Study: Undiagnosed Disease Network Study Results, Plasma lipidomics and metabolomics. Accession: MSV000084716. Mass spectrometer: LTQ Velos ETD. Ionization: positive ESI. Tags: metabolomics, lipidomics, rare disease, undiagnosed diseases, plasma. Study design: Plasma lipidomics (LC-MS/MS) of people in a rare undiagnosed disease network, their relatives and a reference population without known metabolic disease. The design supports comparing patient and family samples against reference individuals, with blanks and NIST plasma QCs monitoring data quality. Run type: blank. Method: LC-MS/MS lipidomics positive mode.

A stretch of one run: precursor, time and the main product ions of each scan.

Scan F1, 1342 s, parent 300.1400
[
{83.9660, 9}
{97.0913, 6}
{106.1392, 8}
{112.0262, 14}
{114.0206, 6}
{129.0327, 6}
{136.9982, 6}
{170.0727, 6}
{182.2195, 6}
{198.0760, 10}
{203.1335, 9}
{214.9125, 5}
{223.2839, 4}
{226.1296, 12}
{239.8362, 37}
{241.0182, 27}
{245.0955, 8}
{258.8882, 13}
{265.2270, 8}
{272.0554, 15}
{282.2535, 99}
{283.1765, 100}
]

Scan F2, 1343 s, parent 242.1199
[
{81.0959, 5}
{109.1019, 6}
{159.0568, 9}
{161.1230, 5}
{166.1230, 6}
{168.1924, 11}
{169.0703, 8}
{174.1577, 5}
{180.2170, 5}
{182.0429, 67}
{183.0923, 8}
{184.1798, 17}
{194.0918, 6}
{195.8892, 17}
{200.2142, 8}
{206.1205, 21}
{211.9934, 5}
{214.1700, 11}
{222.1020, 6}
{223.1201, 18}
{224.2158, 100}
{225.1917, 51}
]

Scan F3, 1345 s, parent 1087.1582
[
{966.2003, 7}
{966.9598, 18}
{1054.3446, 16}
{1055.0071, 100}
{1070.3999, 26}
{1071.0245, 58}
]

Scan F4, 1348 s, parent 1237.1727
[
{689.5156, 8}
{855.5370, 8}
{875.2004, 7}
{981.2299, 7}
{1029.6865, 8}
{1049.7906, 9}
{1100.7390, 11}
{1111.0609, 7}
{1114.9752, 31}
{1122.3044, 8}
{1153.1144, 20}
{1174.0399, 9}
{1177.7363, 13}
{1188.9760, 74}
{1189.7765, 8}
{1193.9364, 11}
{1194.7871, 10}
{1202.9844, 18}
{1204.9984, 100}
{1206.9946, 13}
{1220.3142, 33}
{1221.1160, 26}
]

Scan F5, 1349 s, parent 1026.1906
[
{147.0655, 23}
{149.0447, 67}
{167.0557, 7}
{207.0324, 7}
{221.0841, 43}
{225.0432, 16}
{239.0942, 12}
{281.0507, 19}
{299.0623, 12}
{341.0164, 14}
{344.9763, 8}
{359.0282, 8}
{400.9835, 21}
{460.9517, 32}
{475.0060, 11}
{534.9691, 37}
{594.9354, 54}
{608.9930, 14}
{654.9056, 29}
{668.9578, 14}
{728.9219, 100}
{742.9749, 28}
]

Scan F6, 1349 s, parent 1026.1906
[
{904.8965, 33}
{992.8821, 100}
{1008.9088, 16}
]

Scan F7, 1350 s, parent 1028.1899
[
{906.2787, 6}
{907.0165, 28}
{993.8288, 5}
{995.0267, 100}
{1011.0232, 15}
]

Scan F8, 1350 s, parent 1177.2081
[
{951.7625, 4}
{952.9194, 7}
{965.3879, 4}
{966.8847, 16}
{1040.1259, 12}
{1041.0039, 27}
{1054.9819, 17}
{1128.4071, 5}
{1129.0568, 56}
{1142.9374, 100}
{1144.9625, 21}
{1160.0098, 6}
{1161.0408, 32}
]

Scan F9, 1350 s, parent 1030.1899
[
{907.0263, 5}
{908.0043, 7}
{908.9631, 25}
{996.3792, 17}
{997.0453, 100}
{1011.8583, 4}
{1012.9915, 17}
]

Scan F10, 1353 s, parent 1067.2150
[
{719.4255, 19}
{732.9205, 17}
{733.6671, 12}
{880.7531, 13}
{897.2715, 10}
{930.8662, 21}
{934.7700, 11}
{935.7291, 29}
{979.1115, 18}
{979.9282, 11}
{981.7379, 19}
{992.8044, 11}
{1006.6613, 47}
{1007.7614, 56}
{1008.8234, 16}
{1009.8749, 33}
{1019.2500, 10}
{1022.1349, 12}
{1031.3751, 20}
{1048.7837, 100}
{1049.5579, 72}
{1050.2789, 15}
]

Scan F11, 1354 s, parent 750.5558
[
{283.2756, 5}
{465.3193, 4}
{479.3823, 8}
{546.1707, 5}
{552.2956, 6}
{630.5995, 4}
{663.4193, 23}
{665.1999, 6}
{669.5167, 6}
{685.8027, 5}
{686.5419, 5}
{687.6171, 10}
{689.5256, 11}
{690.5557, 16}
{691.2929, 8}
{692.4070, 7}
{715.3606, 26}
{723.6385, 14}
{731.6622, 12}
{732.5964, 35}
{733.6796, 16}
{750.5659, 100}
]

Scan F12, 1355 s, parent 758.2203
[
{147.0655, 19}
{149.0447, 61}
{167.0553, 7}
{207.0320, 11}
{221.0842, 49}
{223.0638, 4}
{225.0427, 29}
{239.0949, 15}
{266.9990, 6}
{281.0509, 100}
{285.0094, 11}
{299.0613, 67}
{326.9654, 13}
{341.0174, 73}
{344.9761, 14}
{355.0697, 48}
{359.0283, 50}
{400.9839, 6}
{415.0366, 62}
{429.0884, 19}
{475.0034, 7}
{503.1073, 4}
]

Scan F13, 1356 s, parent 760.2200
[
{147.0654, 25}
{149.0446, 86}
{221.0843, 57}
{223.0806, 18}
{225.0428, 33}
{281.0509, 100}
{282.0514, 36}
{283.0481, 46}
{299.0615, 58}
{300.0616, 20}
{301.0588, 34}
{341.0173, 56}
{342.0175, 27}
{343.0151, 45}
{355.0695, 31}
{357.0674, 30}
{359.0284, 37}
{360.0284, 19}
{361.0254, 28}
{415.0364, 32}
{416.0366, 25}
{417.0347, 47}
]

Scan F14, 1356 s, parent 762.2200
[
{147.0656, 32}
{149.0448, 100}
{151.0415, 34}
{221.0842, 51}
{223.0801, 38}
{225.0424, 29}
{281.0511, 73}
{282.0513, 47}
{283.0483, 83}
{299.0615, 52}
{300.0625, 37}
{301.0589, 64}
{341.0173, 41}
{342.0180, 28}
{343.0149, 74}
{344.0153, 26}
{345.0120, 26}
{357.0675, 44}
{361.0256, 55}
{417.0342, 58}
{418.0341, 29}
{419.0318, 33}
]

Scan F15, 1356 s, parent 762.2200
[
{281.1205, 77}
{282.0989, 55}
{283.0548, 100}
{284.0975, 28}
{285.1097, 22}
{299.1577, 12}
{301.1257, 20}
{341.1035, 13}
{343.0201, 19}
{355.1200, 11}
{357.1149, 18}
{429.0714, 12}
{430.1170, 20}
{431.1163, 56}
{432.0849, 38}
{433.1265, 39}
{503.1461, 15}
{504.1566, 21}
{505.0776, 92}
{506.1142, 62}
{507.0930, 86}
{745.0669, 12}
]

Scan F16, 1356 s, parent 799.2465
[
{295.1387, 22}
{359.3439, 15}
{405.2840, 14}
{434.2522, 14}
{547.3155, 80}
{563.2928, 22}
{599.2060, 15}
{611.3256, 19}
{627.6923, 13}
{636.6049, 15}
{685.5463, 25}
{711.0753, 36}
{713.5490, 14}
{721.7610, 17}
{737.8134, 14}
{739.6226, 88}
{753.9877, 15}
{763.2244, 16}
{765.5504, 21}
{780.6426, 68}
{781.5811, 100}
{784.9095, 16}
]

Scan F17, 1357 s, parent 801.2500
[
{373.1846, 18}
{481.4562, 34}
{497.1483, 16}
{520.6635, 44}
{527.4786, 18}
{547.3996, 31}
{565.0196, 17}
{585.6940, 25}
{599.8641, 21}
{700.7990, 28}
{713.4272, 38}
{715.3654, 16}
{727.7164, 27}
{737.7943, 16}
{738.8105, 40}
{740.8395, 84}
{757.7004, 16}
{767.3148, 31}
{779.7883, 17}
{782.9300, 100}
{783.8504, 96}
{784.7579, 44}
]

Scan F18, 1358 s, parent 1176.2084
[
{965.9306, 11}
{1039.3964, 11}
{1040.0448, 38}
{1054.0013, 8}
{1056.0487, 4}
{1127.9833, 40}
{1141.9337, 100}
{1143.9553, 6}
{1158.9973, 5}
{1159.9169, 6}
]

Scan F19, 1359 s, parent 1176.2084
[
{474.9921, 4}
{608.9123, 5}
{682.9536, 5}
{816.8498, 7}
{876.8770, 10}
{950.9692, 23}
{965.1003, 28}
{1027.8929, 4}
{1039.0067, 79}
{1053.0400, 25}
{1069.2428, 8}
{1087.9199, 11}
{1127.0472, 60}
{1140.5728, 25}
{1141.2084, 100}
{1143.1548, 10}
{1158.0315, 11}
{1159.0421, 15}
]

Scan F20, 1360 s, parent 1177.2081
[
{489.9705, 6}
{791.8273, 5}
{813.4319, 6}
{879.9343, 5}
{954.0463, 5}
{965.8676, 7}
{967.9662, 12}
{1042.0065, 55}
{1056.1052, 18}
{1072.1407, 5}
{1074.9601, 5}
{1090.2889, 5}
{1129.9799, 57}
{1144.1428, 100}
{1145.8879, 6}
{1147.0479, 5}
{1160.7147, 4}
{1162.0372, 18}
]

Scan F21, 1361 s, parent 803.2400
[
{413.2687, 55}
{469.2990, 12}
{477.1868, 15}
{550.4310, 18}
{601.6451, 15}
{670.1440, 13}
{685.5125, 11}
{686.5281, 10}
{713.7288, 16}
{718.3767, 13}
{729.0838, 13}
{739.7583, 19}
{742.3759, 32}
{743.6133, 53}
{744.8251, 28}
{745.6283, 22}
{747.0526, 13}
{750.3506, 15}
{767.5539, 18}
{768.3758, 18}
{784.7203, 100}
{785.7015, 64}
]

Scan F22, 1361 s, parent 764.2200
[
{149.0448, 90}
{151.0414, 82}
{221.0842, 40}
{222.0855, 35}
{223.0812, 50}
{227.0400, 35}
{281.0508, 46}
{282.0514, 45}
{283.0479, 100}
{284.0483, 59}
{285.0442, 43}
{301.0598, 79}
{302.0596, 39}
{343.0146, 64}
{344.0142, 51}
{345.0129, 76}
{359.0641, 37}
{361.0242, 47}
{362.0263, 39}
{363.0222, 37}
{418.0341, 35}
{419.0316, 46}
]

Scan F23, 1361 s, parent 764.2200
[
{280.9844, 31}
{282.0542, 38}
{283.1183, 95}
{284.0886, 44}
{285.1070, 56}
{299.0270, 15}
{301.0885, 16}
{343.0957, 19}
{357.1674, 14}
{431.2130, 19}
{432.0504, 26}
{433.0417, 38}
{434.0789, 24}
{435.1414, 15}
{505.0349, 33}
{506.0450, 45}
{507.0723, 100}
{508.0707, 53}
{509.1026, 58}
{745.6080, 22}
{746.5521, 41}
{747.4540, 19}
]

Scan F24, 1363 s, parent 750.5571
[
{261.1985, 13}
{451.2723, 14}
{479.4184, 45}
{652.6513, 12}
{662.6853, 13}
{663.4190, 58}
{664.9520, 42}
{676.3658, 21}
{687.2868, 66}
{689.4309, 37}
{690.4891, 47}
{691.5981, 18}
{692.4059, 32}
{703.6611, 14}
{704.4410, 15}
{714.1707, 15}
{715.3914, 95}
{722.9114, 14}
{723.7511, 27}
{731.4852, 53}
{732.4946, 100}
{733.5262, 90}
]

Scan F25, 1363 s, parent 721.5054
[
{107.9677, 30}
{137.0564, 44}
{238.0331, 33}
{278.9776, 38}
{357.1454, 39}
{371.1626, 100}
{387.1368, 29}
{475.0349, 31}
{497.8261, 33}
{521.9716, 29}
{522.9509, 30}
{536.6489, 33}
{549.3141, 56}
{661.4340, 38}
]

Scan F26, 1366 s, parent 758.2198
[
{147.0655, 22}
{149.0447, 59}
{167.0554, 9}
{207.0323, 10}
{221.0842, 54}
{223.0634, 4}
{225.0427, 28}
{239.0949, 15}
{266.9992, 8}
{281.0510, 100}
{285.0096, 13}
{299.0615, 72}
{326.9655, 11}
{341.0175, 77}
{344.9764, 14}
{355.0698, 49}
{359.0283, 50}
{400.9840, 6}
{415.0366, 58}
{429.0886, 20}
{475.0026, 8}
{503.1060, 5}
]

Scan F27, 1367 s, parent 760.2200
[
{147.0653, 30}
{149.0447, 97}
{221.0841, 59}
{225.0428, 40}
{239.0951, 18}
{281.0508, 100}
{282.0512, 43}
{283.0483, 56}
{299.0612, 71}
{300.0608, 23}
{301.0592, 37}
{341.0175, 57}
{342.0182, 32}
{343.0149, 56}
{355.0697, 38}
{357.0673, 35}
{359.0287, 47}
{360.0295, 22}
{361.0261, 34}
{415.0355, 37}
{416.0378, 23}
{417.0351, 59}
]

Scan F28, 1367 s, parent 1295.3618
[
{281.0856, 15}
{341.0024, 13}
{355.0256, 50}
{371.9243, 8}
{429.0385, 12}
{430.1475, 13}
{431.0972, 17}
{503.1948, 9}
{504.1681, 26}
{666.5773, 8}
{822.3505, 8}
{921.6829, 14}
{1017.4485, 8}
{1110.9874, 16}
{1126.2985, 15}
{1221.7499, 9}
{1253.3153, 9}
{1259.9126, 8}
{1261.1987, 100}
{1278.1310, 35}
{1278.8717, 19}
{1295.3784, 42}
]

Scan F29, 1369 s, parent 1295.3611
[
{280.9784, 12}
{355.1059, 100}
{429.1249, 29}
{445.1028, 16}
{502.9288, 47}
{823.1565, 13}
{1150.0244, 9}
{1161.9469, 12}
{1163.5201, 13}
{1165.0179, 13}
{1183.9734, 23}
{1209.6367, 13}
{1233.1012, 10}
{1235.1501, 14}
{1236.0894, 17}
{1237.0317, 11}
{1243.6942, 12}
{1259.0826, 39}
{1260.1985, 90}
{1263.4109, 13}
{1277.0637, 42}
{1277.7593, 22}
]

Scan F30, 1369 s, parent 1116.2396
[
{341.1259, 6}
{371.1036, 8}
{817.9899, 7}
{841.7975, 5}
{891.8818, 7}
{905.9288, 21}
{978.9525, 10}
{980.0878, 23}
{984.5035, 7}
{993.1962, 22}
{994.1276, 100}
{1009.2159, 6}
{1010.1185, 56}
{1016.8344, 6}
{1031.7350, 5}
{1056.8796, 15}
{1068.0554, 31}
{1075.8270, 8}
{1082.1466, 25}
{1084.0475, 13}
{1098.6862, 11}
{1100.0746, 36}
]

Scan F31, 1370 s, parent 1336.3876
[
{423.1454, 22}
{740.3043, 19}
{797.0238, 21}
{826.4766, 25}
{887.4583, 19}
{989.9456, 28}
{1146.8875, 23}
{1162.7308, 47}
{1165.9678, 32}
{1190.8822, 33}
{1213.0369, 21}
{1217.7520, 52}
{1221.3821, 28}
{1222.8855, 21}
{1246.4302, 53}
{1260.6447, 29}
{1274.5057, 22}
{1278.0958, 33}
{1279.5494, 87}
{1300.9811, 20}
{1318.8894, 100}
{1320.0779, 39}
]

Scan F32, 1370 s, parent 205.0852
[
{104.1057, 11}
{104.9997, 6}
{148.9292, 100}
{149.9435, 4}
{163.9573, 9}
{177.1535, 4}
{187.1781, 12}
]

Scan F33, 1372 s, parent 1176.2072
[
{543.6418, 14}
{608.9298, 29}
{642.4318, 15}
{855.8616, 33}
{901.6476, 17}
{940.9355, 24}
{1000.0155, 15}
{1045.7465, 32}
{1078.9567, 18}
{1091.6257, 15}
{1092.3547, 18}
{1113.9601, 24}
{1116.8857, 33}
{1119.6125, 15}
{1128.1597, 23}
{1131.8644, 21}
{1133.0096, 21}
{1133.9277, 13}
{1141.8379, 100}
{1144.0940, 17}
{1158.7266, 59}
{1159.8049, 96}
]

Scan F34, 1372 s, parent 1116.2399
[
{355.3372, 13}
{904.0302, 10}
{905.0764, 25}
{979.1671, 27}
{983.9307, 11}
{984.6580, 9}
{992.1135, 12}
{993.1193, 100}
{1009.1203, 36}
{1025.8982, 9}
{1031.6846, 9}
{1055.8193, 10}
{1056.8260, 17}
{1057.9585, 15}
{1067.0322, 48}
{1074.8815, 13}
{1075.8060, 11}
{1080.2228, 9}
{1081.1731, 37}
{1083.0748, 15}
{1097.7400, 27}
{1098.9720, 41}
]

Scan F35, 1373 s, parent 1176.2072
[
{327.8234, 14}
{841.8364, 30}
{905.6764, 15}
{980.4427, 18}
{1053.1467, 22}
{1069.1128, 48}
{1086.6592, 22}
{1087.8883, 27}
{1091.0809, 20}
{1116.0117, 50}
{1117.0245, 24}
{1126.9801, 33}
{1127.7235, 14}
{1129.9402, 15}
{1131.8685, 18}
{1133.4302, 15}
{1138.4318, 20}
{1141.1775, 20}
{1143.1112, 18}
{1157.2477, 25}
{1157.9786, 80}
{1159.0621, 100}
]

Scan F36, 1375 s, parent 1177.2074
[
{308.3002, 32}
{491.2906, 44}
{799.6733, 56}
{808.7998, 78}
{892.7774, 33}
{950.9761, 42}
{1034.9836, 66}
{1046.9099, 72}
{1056.1068, 64}
{1076.8727, 76}
{1091.8986, 63}
{1093.2046, 66}
{1119.0409, 56}
{1120.8416, 49}
{1129.8674, 43}
{1132.9818, 64}
{1135.6418, 56}
{1137.9047, 89}
{1143.7886, 40}
{1146.4417, 37}
{1147.9728, 71}
{1161.3905, 100}
]

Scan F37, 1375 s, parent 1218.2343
[
{625.3419, 16}
{741.8070, 14}
{857.7192, 19}
{870.6223, 13}
{940.9645, 13}
{1062.8466, 13}
{1077.5784, 36}
{1102.2545, 13}
{1111.8920, 15}
{1115.9443, 14}
{1131.0598, 26}
{1133.7228, 13}
{1134.6602, 13}
{1143.3912, 14}
{1155.1428, 11}
{1160.9591, 16}
{1164.8843, 15}
{1172.6584, 21}
{1182.9780, 44}
{1201.1409, 100}
{1201.9979, 32}
{1203.4056, 16}
]

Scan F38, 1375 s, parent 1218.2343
[
{852.0195, 18}
{867.7704, 17}
{893.8844, 22}
{937.5325, 15}
{969.1244, 13}
{988.1982, 21}
{1005.3220, 14}
{1043.7758, 18}
{1060.1636, 13}
{1073.6545, 12}
{1076.1689, 24}
{1106.8511, 14}
{1143.9431, 22}
{1155.8947, 31}
{1157.7740, 100}
{1160.9236, 16}
{1171.9026, 23}
{1172.8527, 16}
{1173.9153, 21}
{1181.6476, 15}
{1199.9719, 48}
{1200.8064, 32}
]

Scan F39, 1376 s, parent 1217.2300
[
{480.4160, 20}
{536.5634, 20}
{840.8041, 21}
{931.9145, 22}
{933.8448, 19}
{957.2169, 21}
{965.8525, 21}
{1025.1991, 23}
{1032.8062, 26}
{1055.1499, 20}
{1069.9460, 20}
{1132.5781, 77}
{1137.8259, 28}
{1155.3580, 41}
{1156.9279, 100}
{1158.9608, 24}
{1173.3583, 18}
{1178.2491, 26}
{1180.9272, 36}
{1186.6086, 26}
{1198.7799, 69}
{1200.0200, 95}
]

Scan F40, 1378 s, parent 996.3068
[
{250.9451, 9}
{266.9338, 27}
{281.0947, 15}
{284.9694, 10}
{324.9977, 12}
{340.9604, 52}
{355.0164, 81}
{358.9786, 14}
{371.0410, 87}
{428.9645, 65}
{444.9903, 100}
{503.0527, 25}
{519.0154, 36}
{908.0008, 13}
{911.4313, 10}
{923.7980, 6}
{933.8996, 8}
{935.9938, 16}
{936.8069, 6}
{952.7720, 8}
{977.8610, 29}
{978.8361, 16}
]

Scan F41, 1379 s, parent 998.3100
[
{266.9611, 47}
{280.9502, 43}
{285.0150, 26}
{340.9747, 72}
{355.0654, 70}
{356.0739, 46}
{357.0328, 35}
{371.0163, 100}
{372.0701, 31}
{372.9723, 62}
{429.0804, 45}
{430.0680, 25}
{431.0702, 50}
{445.1580, 86}
{446.0370, 32}
{447.0848, 80}
{745.3575, 26}
{937.4752, 31}
{938.7084, 24}
{939.6850, 26}
{979.9631, 60}
{980.8406, 41}
]

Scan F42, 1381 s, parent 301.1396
[
{83.0063, 9}
{101.0089, 7}
{123.0202, 39}
{140.0373, 7}
{165.1431, 5}
{167.0547, 10}
{171.0308, 4}
{187.1616, 14}
{205.1497, 5}
{206.1865, 17}
{213.2521, 17}
{243.0226, 9}
{245.1101, 82}
{259.3002, 12}
{269.2873, 4}
{271.3009, 13}
{281.0887, 4}
{283.2832, 100}
{284.2243, 52}
]

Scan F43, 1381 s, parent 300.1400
[
{137.0677, 10}
{140.1005, 5}
{161.1610, 9}
{206.0214, 12}
{209.1629, 4}
{222.2057, 9}
{222.8426, 8}
{225.1171, 11}
{226.1208, 6}
{230.8939, 12}
{238.1681, 8}
{239.7637, 40}
{241.0498, 7}
{245.1232, 8}
{247.1826, 13}
{258.2164, 22}
{263.9595, 16}
{282.1396, 41}
{283.0912, 100}
]

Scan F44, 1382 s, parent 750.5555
[
{494.4386, 11}
{560.7922, 9}
{603.5869, 10}
{620.2100, 9}
{662.6553, 18}
{663.4318, 55}
{665.3066, 40}
{686.2828, 16}
{687.6462, 25}
{689.5474, 38}
{690.4133, 45}
{691.6413, 12}
{692.4684, 27}
{704.6478, 10}
{714.6254, 15}
{715.6048, 37}
{720.0576, 13}
{723.7000, 21}
{731.7581, 24}
{732.5558, 100}
{733.3807, 47}
{741.2844, 14}
]

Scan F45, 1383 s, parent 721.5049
[
{107.9677, 43}
{112.1206, 43}
{123.0419, 56}
{123.8747, 35}
{134.1058, 40}
{181.0844, 71}
{197.0779, 58}
{205.9231, 36}
{249.9863, 40}
{251.1319, 38}
{342.3235, 42}
{371.1635, 82}
{372.1648, 100}
{385.0278, 43}
{414.6551, 59}
{544.2103, 38}
{551.3574, 39}
{598.2113, 42}
{605.3787, 95}
{644.5322, 42}
{667.4799, 82}
]

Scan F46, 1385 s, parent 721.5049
[
{387.2131, 11}
{419.2490, 11}
{481.3363, 9}
{591.3146, 18}
{595.2578, 7}
{623.4261, 7}
{633.4150, 12}
{636.2702, 39}
{643.4975, 9}
{660.7567, 13}
{661.4742, 57}
{663.3726, 24}
{664.2114, 8}
{665.4287, 9}
{675.6251, 12}
{685.2878, 36}
{686.5200, 19}
{691.4474, 12}
{694.5809, 14}
{702.5565, 40}
{703.5762, 100}
{704.5927, 45}
]

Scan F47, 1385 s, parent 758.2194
[
{147.0655, 18}
{149.0447, 59}
{167.0552, 6}
{184.0731, 10}
{207.0321, 10}
{221.0842, 48}
{223.0634, 7}
{225.0426, 26}
{239.0948, 15}
{266.9988, 7}
{281.0509, 100}
{285.0094, 12}
{299.0613, 69}
{326.9650, 13}
{341.0172, 71}
{344.9763, 14}
{355.0694, 44}
{359.0282, 47}
{400.9839, 6}
{415.0363, 57}
{429.0879, 18}
{475.0031, 7}
]

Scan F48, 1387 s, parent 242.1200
[
{80.9625, 7}
{84.0200, 5}
{123.1177, 5}
{142.1175, 10}
{143.9013, 6}
{150.0215, 8}
{153.1477, 5}
{164.9665, 7}
{169.0703, 19}
{181.9441, 83}
{182.7885, 21}
{184.0611, 10}
{185.0905, 4}
{196.1942, 14}
{197.1282, 8}
{198.2345, 6}
{198.9924, 9}
{200.0660, 7}
{205.9852, 6}
{214.1284, 8}
{224.1392, 100}
{225.0766, 36}
]

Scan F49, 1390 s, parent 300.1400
[
{114.1076, 7}
{123.1569, 7}
{140.0913, 17}
{179.0886, 19}
{181.1129, 12}
{183.9363, 13}
{187.0981, 8}
{198.0715, 12}
{202.0884, 11}
{218.2213, 13}
{226.0493, 7}
{239.9097, 24}
{240.8893, 29}
{241.8019, 6}
{243.1765, 18}
{258.0222, 17}
{264.1696, 7}
{282.3390, 85}
{283.2566, 100}
{284.9293, 6}
]

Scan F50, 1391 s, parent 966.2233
[
{147.0654, 23}
{149.0447, 77}
{167.0554, 11}
{207.0326, 8}
{221.0842, 67}
{225.0425, 25}
{239.0949, 17}
{281.0508, 21}
{285.0093, 7}
{299.0612, 13}
{326.9659, 6}
{341.0175, 14}
{355.0700, 8}
{359.0289, 10}
{400.9839, 21}
{415.0361, 6}
{460.9507, 32}
{475.0027, 12}
{534.9691, 51}
{594.9363, 59}
{608.9878, 9}
{668.9557, 100}
]

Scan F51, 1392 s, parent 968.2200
[
{147.0656, 28}
{149.0446, 81}
{221.0843, 67}
{222.0848, 14}
{223.0796, 11}
{225.0425, 26}
{239.0954, 22}
{281.0510, 19}
{299.0619, 11}
{400.9808, 12}
{460.9502, 20}
{461.9510, 15}
{462.9458, 13}
{534.9729, 20}
{535.9708, 19}
{536.9693, 39}
{594.9348, 25}
{595.9366, 27}
{596.9362, 40}
{668.9574, 23}
{669.9551, 31}
{670.9544, 100}
]

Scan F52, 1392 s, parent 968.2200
[
{847.0287, 14}
{934.9745, 100}
{950.0907, 6}
{951.0545, 41}
]

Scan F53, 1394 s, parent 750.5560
[
{451.2932, 14}
{579.7762, 11}
{603.5511, 15}
{626.5654, 33}
{629.4963, 9}
{647.6683, 8}
{663.3981, 55}
{664.9525, 31}
{673.8018, 9}
{676.5559, 9}
{686.4031, 8}
{687.4341, 41}
{690.5434, 39}
{691.4825, 14}
{692.4507, 33}
{706.2408, 11}
{715.0656, 21}
{715.6928, 29}
{721.2375, 10}
{731.6082, 22}
{732.5398, 100}
{733.5496, 34}
]

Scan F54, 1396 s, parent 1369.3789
[
{282.0080, 36}
{341.0881, 51}
{354.0208, 26}
{355.0175, 57}
{356.0605, 35}
{429.0859, 24}
{429.9887, 21}
{445.0261, 23}
{503.0328, 56}
{576.4148, 22}
{893.7648, 18}
{972.7603, 20}
{1017.9336, 28}
{1035.5358, 23}
{1142.5063, 22}
{1286.4377, 22}
{1323.4910, 21}
{1327.2262, 20}
{1334.1782, 58}
{1335.2554, 100}
{1337.0371, 26}
{1352.1553, 55}
]

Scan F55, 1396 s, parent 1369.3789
[
{281.0226, 19}
{341.0087, 20}
{354.9908, 32}
{355.9518, 8}
{371.0554, 22}
{414.9360, 15}
{429.1214, 16}
{430.1121, 11}
{445.1069, 10}
{503.0536, 8}
{504.1144, 9}
{577.0334, 14}
{1181.0040, 13}
{1281.4191, 12}
{1305.7133, 13}
{1309.1765, 10}
{1318.5385, 10}
{1333.1410, 17}
{1334.2424, 100}
{1350.0789, 16}
{1350.9537, 33}
{1352.1597, 15}
]

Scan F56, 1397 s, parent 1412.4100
[
{590.5134, 27}
{719.4130, 37}
{911.3855, 18}
{957.9092, 16}
{958.8450, 25}
{1063.9316, 19}
{1066.1846, 16}
{1099.9155, 24}
{1275.5416, 31}
{1297.9657, 23}
{1305.1361, 18}
{1308.3668, 48}
{1311.0645, 25}
{1323.3717, 47}
{1327.8527, 41}
{1328.7926, 70}
{1351.5167, 44}
{1353.9708, 48}
{1359.8746, 45}
{1368.9456, 20}
{1370.2084, 35}
{1395.0688, 100}
]

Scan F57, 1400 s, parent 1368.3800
[
{355.1698, 38}
{429.1370, 44}
{503.3049, 36}
{706.4202, 34}
{968.1323, 24}
{1033.9816, 34}
{1116.6600, 47}
{1232.7858, 31}
{1236.4088, 35}
{1279.9995, 62}
{1283.1252, 38}
{1304.7804, 43}
{1305.9429, 44}
{1309.0471, 24}
{1315.1250, 28}
{1329.3511, 35}
{1332.7638, 100}
{1333.8752, 45}
{1340.7251, 34}
{1350.0206, 94}
{1351.1133, 58}
{1358.8895, 60}
]

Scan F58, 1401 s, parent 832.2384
[
{147.0656, 10}
{149.0448, 31}
{207.0322, 6}
{221.0843, 48}
{225.0428, 16}
{239.0950, 14}
{266.9989, 12}
{281.0511, 47}
{285.0096, 19}
{299.0616, 31}
{326.9656, 6}
{341.0176, 27}
{344.9766, 8}
{355.0699, 100}
{359.0284, 18}
{400.9842, 13}
{415.0368, 25}
{429.0883, 7}
]

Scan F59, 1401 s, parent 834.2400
[
{147.0654, 17}
{149.0447, 55}
{221.0842, 69}
{222.0848, 17}
{223.0804, 16}
{225.0427, 24}
{239.0949, 20}
{281.0509, 55}
{282.0515, 22}
{283.0483, 22}
{285.0095, 24}
{299.0612, 40}
{300.0619, 14}
{301.0587, 15}
{341.0171, 26}
{343.0151, 17}
{355.0696, 100}
{356.0701, 50}
{357.0672, 72}
{359.0282, 19}
{415.0362, 21}
{417.0346, 21}
]

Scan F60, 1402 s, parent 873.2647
[
{173.1089, 19}
{185.8997, 15}
{309.2781, 100}
{406.1892, 17}
{438.4999, 16}
{462.8137, 17}
{710.7825, 19}
{812.7500, 24}
{821.7615, 17}
{826.6039, 35}
]

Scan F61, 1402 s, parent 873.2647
[
{309.2187, 40}
{699.6577, 14}
{743.7709, 12}
{759.3015, 10}
{784.8469, 15}
{787.3826, 21}
{788.3593, 23}
{799.6093, 11}
{810.7195, 17}
{811.7035, 13}
{812.7881, 79}
{813.7539, 58}
{814.9096, 13}
{826.4416, 38}
{827.6238, 21}
{828.7903, 10}
{836.6425, 12}
{837.6435, 14}
{838.5630, 13}
{854.7501, 87}
{855.7180, 100}
{856.5095, 21}
]

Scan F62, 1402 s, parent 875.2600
[
{102.0853, 74}
{148.0403, 94}
{186.0139, 71}
{196.9630, 92}
{249.0747, 80}
{494.8937, 100}
{698.4886, 84}
{749.2223, 85}
{772.9002, 97}
{816.2617, 80}
]

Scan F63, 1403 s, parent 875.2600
[
{309.2148, 13}
{502.8616, 10}
{601.3945, 21}
{655.4349, 15}
{755.5488, 14}
{756.6278, 17}
{762.7793, 12}
{790.4301, 16}
{798.7898, 11}
{812.9535, 13}
{814.7675, 40}
{815.5969, 30}
{824.3938, 15}
{828.6452, 11}
{829.6028, 12}
{837.5750, 15}
{839.7964, 12}
{840.6365, 16}
{848.2046, 12}
{856.6450, 100}
{857.5981, 53}
{858.4092, 20}
]
